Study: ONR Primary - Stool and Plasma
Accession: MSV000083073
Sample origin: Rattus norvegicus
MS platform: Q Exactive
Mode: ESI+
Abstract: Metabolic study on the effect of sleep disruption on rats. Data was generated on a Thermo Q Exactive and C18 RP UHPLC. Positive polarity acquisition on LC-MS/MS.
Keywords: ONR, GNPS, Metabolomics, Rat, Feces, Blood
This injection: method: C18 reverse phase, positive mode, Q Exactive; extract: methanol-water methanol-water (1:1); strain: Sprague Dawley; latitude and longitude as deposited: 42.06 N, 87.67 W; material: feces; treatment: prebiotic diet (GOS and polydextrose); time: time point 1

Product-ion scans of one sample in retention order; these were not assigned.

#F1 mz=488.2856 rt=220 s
84.0810 2; 86.0966 4; 110.0716 8; 140.0681 3; 178.0975 25; 180.1015 2; 184.1078 8; 196.1078 100; 197.1106 5; 488.2866 20

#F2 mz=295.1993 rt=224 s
67.0550 12; 71.0861 8; 84.0812 12; 95.0861 8; 109.1010 10; 133.1013 11; 169.1053 10; 206.1188 9; 277.2167 15; 295.1992 100

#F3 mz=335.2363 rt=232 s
84.0815 9; 95.0860 9; 131.0861 9; 157.1015 10; 159.1174 7; 209.1314 11; 279.1732 7; 307.2415 6; 317.2269 8; 335.2374 100

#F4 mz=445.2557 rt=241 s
58.0658 8; 84.0810 8; 86.0969 13; 121.1014 9; 150.0579 9; 160.0967 7; 287.1592 19; 403.2425 14; 404.2469 7; 445.2553 100

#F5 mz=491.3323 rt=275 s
82.9453 11; 84.0814 16; 86.0969 22; 118.0863 7; 128.0706 8; 130.0864 8; 255.1707 9; 358.1131 7; 473.2992 13; 491.3350 100

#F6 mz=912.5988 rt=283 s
361.6768 7; 431.2749 56; 432.2792 16; 472.8724 7; 491.3654 9; 502.2949 21; 503.2999 22; 503.6560 7; 504.3130 100; 505.3165 13

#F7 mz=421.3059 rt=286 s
95.0860 15; 119.0860 9; 124.0399 9; 127.0929 8; 133.1012 12; 135.1166 8; 147.1162 8; 149.1321 10; 171.1170 9; 421.3041 100

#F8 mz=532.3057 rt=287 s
72.9363 4; 120.0083 4; 532.3036 100

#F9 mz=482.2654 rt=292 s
75.0269 100; 92.0533 29; 95.0859 3; 161.1323 3; 319.2423 3; 337.2513 4; 428.2984 4; 434.3255 5; 446.3088 12; 464.3228 5

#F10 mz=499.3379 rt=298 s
65.8841 5; 145.0010 5; 145.1008 5; 197.1786 5; 295.7245 5; 499.3444 100

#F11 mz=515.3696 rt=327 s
198.0894 7; 310.3722 7; 325.3341 6; 363.2498 11; 389.0902 6; 447.2416 7; 491.2289 7; 515.3746 100

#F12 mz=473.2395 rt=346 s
80.9483 100; 81.0705 4; 82.9454 12; 147.1156 4; 431.2467 4; 435.2471 3; 436.2484 4; 437.2623 12; 449.2560 9; 473.2384 6

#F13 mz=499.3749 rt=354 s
87.9778 69; 124.0395 100; 133.1018 66; 162.1590 63; 213.0864 67; 375.1231 73; 377.6852 76; 466.0869 70

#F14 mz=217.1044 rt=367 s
81.0705 6; 105.0702 6; 157.0261 11; 159.1171 8; 211.1564 6; 217.1045 100

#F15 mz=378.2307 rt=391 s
123.0445 6; 149.0596 4; 163.0750 6; 243.0904 7; 319.1937 25; 337.2044 100; 338.2091 10; 355.2152 83; 356.2173 5; 378.2307 6

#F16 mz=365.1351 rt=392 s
108.9824 7; 108.9902 7; 123.0436 10; 149.1319 12; 240.1418 8; 279.2817 8; 333.2372 9; 365.1358 100

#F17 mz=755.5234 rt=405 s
130.9237 3; 397.2399 13; 415.2512 100; 416.2564 6; 433.2619 50; 434.2665 4; 438.2672 9; 734.0690 4

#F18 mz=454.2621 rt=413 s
80.9483 93; 105.0262 5; 107.9146 5; 129.8546 5; 274.0604 5; 413.2370 11; 431.2462 95; 432.2507 8; 449.2572 100; 450.2627 8

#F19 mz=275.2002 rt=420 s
57.0706 37; 70.0656 60; 84.9600 40; 88.0764 100; 106.0867 83; 256.2632 96; 275.2004 48

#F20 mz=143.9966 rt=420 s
56.9656 17; 70.0131 12; 79.0184 100; 84.9602 77; 88.0237 94; 102.9705 20; 120.9649 11; 120.9810 14; 121.9663 75; 122.0195 16

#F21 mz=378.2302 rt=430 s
83.9571 3; 337.2035 32; 355.2151 100; 356.2190 11; 373.2254 20

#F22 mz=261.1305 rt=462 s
71.0861 5; 83.9566 4; 111.9779 5; 131.1582 5; 166.1979 5; 243.2108 7; 261.1307 100

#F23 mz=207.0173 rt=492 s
80.9482 3; 115.9643 100; 116.9720 5; 133.9747 53; 148.0869 2; 156.9907 10; 165.1136 8; 165.9910 8; 166.0974 5; 184.0014 18

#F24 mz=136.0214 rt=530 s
79.0547 5; 91.0548 5; 93.0702 7; 94.9004 7; 95.0608 3; 96.0445 4; 100.8963 4; 107.0857 8; 109.0761 7; 136.0216 100

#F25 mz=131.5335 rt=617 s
53.9901 5; 62.9297 15; 88.0048 84; 89.0025 20; 97.0100 100; 98.0078 15; 115.9641 20; 121.9662 10

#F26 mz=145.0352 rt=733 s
62.9298 2; 84.9602 12; 97.0081 8; 102.9706 3; 104.0088 1; 120.9811 2; 121.9664 11; 122.0195 100; 140.0294 2; 145.0352 5
